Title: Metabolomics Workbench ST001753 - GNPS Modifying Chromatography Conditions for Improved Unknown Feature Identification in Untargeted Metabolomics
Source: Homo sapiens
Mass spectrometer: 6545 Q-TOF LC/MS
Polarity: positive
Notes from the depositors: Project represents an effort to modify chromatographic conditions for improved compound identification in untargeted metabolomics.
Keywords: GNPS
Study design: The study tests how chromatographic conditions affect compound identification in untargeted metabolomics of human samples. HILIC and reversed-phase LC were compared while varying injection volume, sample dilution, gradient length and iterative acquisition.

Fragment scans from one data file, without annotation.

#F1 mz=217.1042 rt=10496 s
51.940 : 10
80.948 : 9
84.939 : 41
84.971 : 3
90.045 : 100
114.051 : 6
119.085 : 19
139.862 : 10
140.870 : 45
142.910 : 12
156.869 : 34
157.103 : 57
157.153 : 2
161.056 : 82
161.118 : 3
168.856 : 58
184.861 : 37
217.104 : 89

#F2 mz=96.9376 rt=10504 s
41.037 : 74
55.942 : 44
82.060 : 100

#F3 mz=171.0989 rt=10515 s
53.948 : 100
55.934 : 15
58.957 : 18
68.942 : 14
81.072 : 39
86.061 : 29
88.978 : 38
93.967 : 43
96.939 : 40
97.937 : 90
97.966 : 6
98.935 : 24
129.066 : 13

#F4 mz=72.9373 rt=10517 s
41.040 : 20
43.019 : 6
44.050 : 36
45.016 : 5
45.033 : 34
45.431 : 3
55.934 : 66
55.957 : 2
56.124 : 4
71.062 : 3
72.937 : 100

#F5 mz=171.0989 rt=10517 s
53.944 : 16
72.937 : 100
72.979 : 4
93.968 : 5
97.938 : 54
154.066 : 16

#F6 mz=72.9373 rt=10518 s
41.038 : 26
43.037 : 6
44.050 : 11
44.997 : 38
45.034 : 100
45.100 : 3
55.935 : 52
58.042 : 4
72.938 : 73

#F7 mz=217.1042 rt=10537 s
80.993 : 4
84.937 : 46
90.044 : 28
90.976 : 54
140.868 : 15
154.939 : 100
154.991 : 5
156.867 : 75
172.954 : 33
184.862 : 31
184.953 : 48
217.101 : 69

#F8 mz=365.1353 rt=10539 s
43.054 : 15
147.111 : 19
147.150 : 1
155.061 : 6
184.888 : 2
185.039 : 14
243.097 : 9
288.152 : 3
299.056 : 2
307.108 : 1
307.269 : 12
307.312 : 1
333.151 : 6
348.326 : 9
365.132 : 100

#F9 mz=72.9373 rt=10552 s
41.039 : 8
43.000 : 16
43.017 : 10
44.050 : 53
45.034 : 25
45.054 : 9
45.581 : 2
55.935 : 54
55.994 : 2
70.066 : 4
72.937 : 100

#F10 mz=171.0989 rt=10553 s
68.936 : 30
93.943 : 9
93.966 : 29
94.975 : 100
95.017 : 3
96.937 : 12
97.935 : 19
98.098 : 11
110.050 : 10
156.015 : 23

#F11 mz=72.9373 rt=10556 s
42.033 : 10
43.018 : 61
44.013 : 33
44.050 : 56
45.016 : 17
45.034 : 50
45.065 : 1
55.934 : 63
58.066 : 5
72.938 : 100

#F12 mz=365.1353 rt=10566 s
64.978 : 14
131.166 : 9
185.038 : 7
190.028 : 8
203.053 : 21
212.951 : 12
243.088 : 5
260.071 : 11
262.213 : 7
296.986 : 12
307.275 : 11
319.790 : 1
333.133 : 14
333.190 : 23
333.244 : 2
347.136 : 5
347.185 : 15
347.250 : 1
365.135 : 100

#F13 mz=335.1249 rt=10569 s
81.072 : 12
88.035 : 10
113.133 : 6
117.959 : 9
156.075 : 2
167.027 : 4
228.910 : 12
258.988 : 9
267.032 : 5
281.142 : 5
289.124 : 4
295.186 : 16
299.250 : 5
335.124 : 100

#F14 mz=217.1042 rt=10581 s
55.935 : 5
84.938 : 30
84.958 : 36
90.974 : 17
131.010 : 3
151.865 : 20
154.942 : 27
156.866 : 15
167.829 : 15
188.860 : 19
199.862 : 17
217.103 : 100

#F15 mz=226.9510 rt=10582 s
45.033 : 3
57.069 : 10
61.039 : 4
69.068 : 8
90.976 : 100
91.007 : 5
106.997 : 11
134.883 : 12
167.017 : 19
168.018 : 2
193.014 : 2
197.025 : 3

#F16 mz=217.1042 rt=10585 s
72.078 : 5
80.949 : 55
84.934 : 19
112.899 : 13
141.871 : 31
142.016 : 10
143.081 : 5
156.866 : 35
157.872 : 6
167.855 : 24
184.863 : 2
185.861 : 53
185.913 : 4
189.090 : 15
217.103 : 100

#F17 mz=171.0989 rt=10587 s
55.055 : 100
55.078 : 10
73.039 : 3
84.042 : 27
93.963 : 59
94.973 : 29
97.936 : 42
101.072 : 58
111.911 : 7
144.055 : 51
153.057 : 15

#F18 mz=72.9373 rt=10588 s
42.034 : 45
43.305 : 4
44.050 : 100
44.443 : 7
45.033 : 41
55.934 : 68
56.050 : 20
58.060 : 3
71.072 : 5
72.937 : 71

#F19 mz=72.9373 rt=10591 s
42.035 : 61
43.056 : 19
44.050 : 100
45.015 : 23
45.034 : 67
45.053 : 32
55.934 : 56
57.055 : 12
72.936 : 95

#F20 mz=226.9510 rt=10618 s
55.931 : 5
73.041 : 33
90.977 : 100
96.006 : 2
149.098 : 12
167.016 : 8
184.063 : 31
197.032 : 48

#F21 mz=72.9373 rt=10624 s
43.017 : 12
44.013 : 13
44.048 : 9
44.999 : 12
45.034 : 93
45.059 : 3
46.064 : 5
46.187 : 2
55.935 : 73
72.937 : 100

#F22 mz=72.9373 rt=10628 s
41.039 : 29
42.166 : 2
43.018 : 15
44.050 : 33
44.331 : 2
44.996 : 6
45.033 : 38
45.051 : 10
55.934 : 100
55.961 : 3
56.184 : 2
58.042 : 5
70.063 : 4
72.936 : 63

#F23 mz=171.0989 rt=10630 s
43.055 : 53
52.948 : 58
53.947 : 44
68.933 : 30
93.966 : 42
96.938 : 86
96.969 : 8
96.986 : 3
97.937 : 100
120.938 : 15
131.070 : 22
142.077 : 40
143.080 : 9

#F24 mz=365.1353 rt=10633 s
90.976 : 1
170.924 : 3
194.082 : 21
272.899 : 10
307.149 : 9
365.134 : 100

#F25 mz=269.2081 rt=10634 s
64.994 : 9
69.071 : 100
69.098 : 8
73.039 : 50
97.099 : 40
111.119 : 56
132.987 : 73
133.019 : 6
163.036 : 11
167.139 : 21
204.969 : 83
237.068 : 70
237.135 : 4
269.208 : 9

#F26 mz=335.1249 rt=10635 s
166.870 : 20
237.130 : 9
258.083 : 5
258.987 : 2
275.203 : 4
277.170 : 13
303.222 : 6
335.124 : 100

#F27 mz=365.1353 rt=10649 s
64.977 : 20
65.003 : 1
108.093 : 26
124.950 : 24
126.056 : 9
203.053 : 18
226.913 : 5
300.901 : 20
300.948 : 1
319.148 : 8
347.194 : 20
365.132 : 100

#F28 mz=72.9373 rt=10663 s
42.033 : 31
42.999 : 7
44.049 : 100
45.034 : 23
55.934 : 56
56.374 : 3
58.023 : 18
58.064 : 30
70.063 : 12
72.938 : 70

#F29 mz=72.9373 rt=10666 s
41.038 : 45
42.033 : 13
43.018 : 33
44.048 : 20
44.996 : 18
45.034 : 76
45.053 : 23
55.935 : 76
72.937 : 100

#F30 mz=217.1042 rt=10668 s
55.934 : 31
80.947 : 13
84.938 : 58
90.977 : 5
140.877 : 25
156.865 : 100
184.861 : 11
217.102 : 34

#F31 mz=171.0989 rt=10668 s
43.053 : 22
50.952 : 34
52.948 : 63
57.035 : 25
93.973 : 32
97.937 : 100

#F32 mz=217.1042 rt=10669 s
51.940 : 20
80.947 : 18
81.020 : 1
83.046 : 13
84.959 : 17
111.041 : 9
139.866 : 17
156.864 : 17
156.898 : 1
157.092 : 13
168.865 : 4
184.859 : 18
184.954 : 11
186.052 : 14
217.104 : 100

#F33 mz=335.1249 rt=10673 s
64.976 : 19
91.053 : 8
121.048 : 12
121.102 : 18
121.125 : 2
123.117 : 22
226.225 : 8
229.118 : 6
242.880 : 3
246.884 : 7
258.985 : 17
278.239 : 8
289.171 : 20
305.028 : 9
335.126 : 100

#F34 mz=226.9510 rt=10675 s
73.038 : 13
77.036 : 3
90.977 : 100
137.093 : 9
197.038 : 3

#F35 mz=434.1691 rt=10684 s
64.977 : 4
135.079 : 4
163.060 : 16
205.048 : 3
237.078 : 100
238.078 : 18
272.325 : 2
281.048 : 2
294.833 : 2
307.802 : 3
311.100 : 3
369.797 : 3
385.111 : 3

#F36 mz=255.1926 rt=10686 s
64.978 : 7
69.035 : 100
83.083 : 21
123.116 : 69
123.162 : 2
126.969 : 10
186.909 : 36
210.119 : 28

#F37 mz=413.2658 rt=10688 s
46.065 : 28
64.978 : 4
179.084 : 12
189.019 : 12
301.142 : 64
302.079 : 21
339.816 : 14
345.241 : 7
351.805 : 5
353.822 : 9
367.793 : 4
413.268 : 100

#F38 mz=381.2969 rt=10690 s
61.041 : 84
74.097 : 100
90.976 : 36
158.961 : 97
233.053 : 9
264.087 : 57
278.217 : 4
310.252 : 83
310.317 : 5
335.223 : 47
338.374 : 23
363.319 : 14

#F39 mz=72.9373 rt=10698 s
41.343 : 2
42.034 : 55
42.059 : 2
44.050 : 81
44.142 : 4
44.390 : 2
44.835 : 2
45.034 : 90
45.052 : 12
45.365 : 7
51.967 : 16
55.935 : 80
56.049 : 21
57.056 : 10
72.937 : 100

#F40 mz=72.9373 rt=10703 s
41.038 : 11
42.033 : 10
43.018 : 7
43.312 : 5
44.049 : 17
44.172 : 3
45.033 : 74
45.057 : 2
55.055 : 17
55.935 : 88
58.061 : 20
72.937 : 100

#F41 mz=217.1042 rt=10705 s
55.053 : 17
80.946 : 15
111.893 : 15
126.962 : 4
127.860 : 11
140.872 : 13
156.868 : 15
179.056 : 1
217.102 : 100

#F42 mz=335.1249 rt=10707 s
133.088 : 34
173.060 : 22
201.805 : 12
258.989 : 10
279.057 : 9
295.089 : 6
303.191 : 14
335.124 : 100

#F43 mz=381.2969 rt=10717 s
90.977 : 46
134.090 : 65
151.143 : 8
256.995 : 25
277.948 : 6
335.192 : 44
347.231 : 24
349.154 : 48
350.006 : 22
363.664 : 5
381.294 : 100

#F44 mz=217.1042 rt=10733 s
84.934 : 35
85.936 : 32
85.965 : 2
96.923 : 23
96.962 : 1
122.004 : 16
139.875 : 3
142.906 : 5
167.857 : 23
167.887 : 2
172.989 : 22
173.025 : 1
184.858 : 6
197.098 : 16
217.103 : 100

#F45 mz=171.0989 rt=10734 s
52.947 : 23
53.948 : 100
53.962 : 13
55.054 : 67
77.035 : 35
77.059 : 4
92.966 : 23
94.973 : 7
97.941 : 9
108.961 : 31
138.945 : 9
139.058 : 25

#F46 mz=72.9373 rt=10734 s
41.039 : 33
41.289 : 2
42.033 : 9
44.013 : 22
44.050 : 100
45.033 : 17
45.053 : 10
45.208 : 2
46.064 : 3
55.934 : 12
56.050 : 4
57.057 : 8
70.063 : 11
72.937 : 61

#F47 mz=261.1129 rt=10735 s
45.033 : 64
67.934 : 100
72.937 : 68
88.977 : 31
90.975 : 69
124.875 : 62
135.113 : 43
140.871 : 20
168.865 : 50
184.860 : 99
188.913 : 14
199.091 : 20
231.098 : 63

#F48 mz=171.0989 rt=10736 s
51.941 : 13
78.032 : 32
83.067 : 63
83.951 : 37
88.930 : 43
96.939 : 89
96.974 : 4
97.936 : 35
97.952 : 16
98.936 : 69
98.958 : 12
125.116 : 100
128.064 : 70
128.096 : 4
138.911 : 26

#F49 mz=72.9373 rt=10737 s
41.038 : 24
42.034 : 20
42.999 : 13
44.050 : 95
45.033 : 69
55.935 : 100
55.962 : 3
56.048 : 6
57.057 : 33
58.042 : 4
70.062 : 5
71.072 : 6
72.937 : 76

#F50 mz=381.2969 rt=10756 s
86.057 : 6
87.046 : 18
87.070 : 1
90.978 : 13
163.063 : 15
163.092 : 2
245.895 : 9
254.933 : 13
336.083 : 8
338.372 : 2
349.078 : 16
349.135 : 2
381.295 : 100

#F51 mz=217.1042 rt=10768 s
55.935 : 20
71.930 : 21
80.948 : 17
84.937 : 50
90.977 : 67
140.864 : 41
142.910 : 21
154.939 : 13
154.976 : 24
156.864 : 94
156.898 : 5
167.863 : 7
184.860 : 32
189.064 : 32
217.104 : 100

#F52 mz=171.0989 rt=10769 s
51.938 : 74
52.950 : 11
66.952 : 61
93.971 : 41
94.975 : 42
96.936 : 100
96.979 : 5
139.912 : 26
144.078 : 20

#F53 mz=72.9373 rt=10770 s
41.039 : 12
42.034 : 28
43.133 : 4
44.013 : 6
44.051 : 90
45.034 : 63
45.053 : 28
55.934 : 72
56.050 : 46
72.937 : 100

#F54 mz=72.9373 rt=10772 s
41.039 : 12
42.034 : 20
44.013 : 5
44.050 : 100
44.076 : 2
44.991 : 8
45.017 : 6
45.034 : 45
45.122 : 3
55.935 : 60
56.048 : 6
56.455 : 3
57.056 : 11
58.065 : 6
70.063 : 2
72.937 : 53

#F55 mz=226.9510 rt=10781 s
70.940 : 5
90.976 : 100
91.122 : 2
113.975 : 6
164.102 : 8
167.014 : 9
167.060 : 7
177.161 : 11
184.070 : 11
195.068 : 4

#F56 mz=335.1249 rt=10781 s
64.976 : 7
90.977 : 5
125.017 : 3
189.015 : 12
190.006 : 2
196.901 : 3
228.908 : 4
228.933 : 2
258.986 : 13
302.876 : 14
305.032 : 12
317.209 : 26
317.281 : 1
335.126 : 100

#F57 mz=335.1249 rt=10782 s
65.031 : 2
101.059 : 30
170.928 : 8
216.128 : 27
216.209 : 1
228.984 : 17
305.033 : 5
335.127 : 100

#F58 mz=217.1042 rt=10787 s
45.034 : 52
80.947 : 60
84.936 : 68
126.917 : 11
129.067 : 43
155.074 : 58
156.869 : 36
167.858 : 24
171.146 : 10
173.115 : 94
173.166 : 5
185.859 : 56
200.107 : 5
217.101 : 100

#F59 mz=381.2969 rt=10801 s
61.042 : 8
90.976 : 41
91.015 : 2
109.103 : 3
158.965 : 5
186.899 : 12
233.149 : 17
261.054 : 13
277.079 : 7
283.040 : 12
289.104 : 12
313.953 : 3
321.235 : 11
381.296 : 100

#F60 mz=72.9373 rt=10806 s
41.038 : 5
42.033 : 2
44.050 : 12
44.721 : 5
45.034 : 73
45.059 : 2
45.265 : 2
45.312 : 4
55.935 : 47
56.050 : 3
70.065 : 9
72.937 : 100

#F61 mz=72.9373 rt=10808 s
44.049 : 61
44.074 : 2
45.034 : 42
45.052 : 23
50.714 : 4
55.934 : 95
58.025 : 11
72.936 : 100

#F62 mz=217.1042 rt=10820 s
55.054 : 18
55.935 : 15
72.936 : 14
80.947 : 15
98.918 : 30
98.958 : 1
138.910 : 45
143.083 : 58
144.074 : 22
144.101 : 1
156.867 : 25
162.129 : 39
166.966 : 12
167.858 : 44
167.913 : 2
217.104 : 100

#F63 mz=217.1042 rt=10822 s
80.947 : 59
80.974 : 3
84.937 : 68
127.863 : 6
133.099 : 24
139.858 : 12
156.865 : 76
167.857 : 32
182.931 : 9
189.864 : 3
217.102 : 100
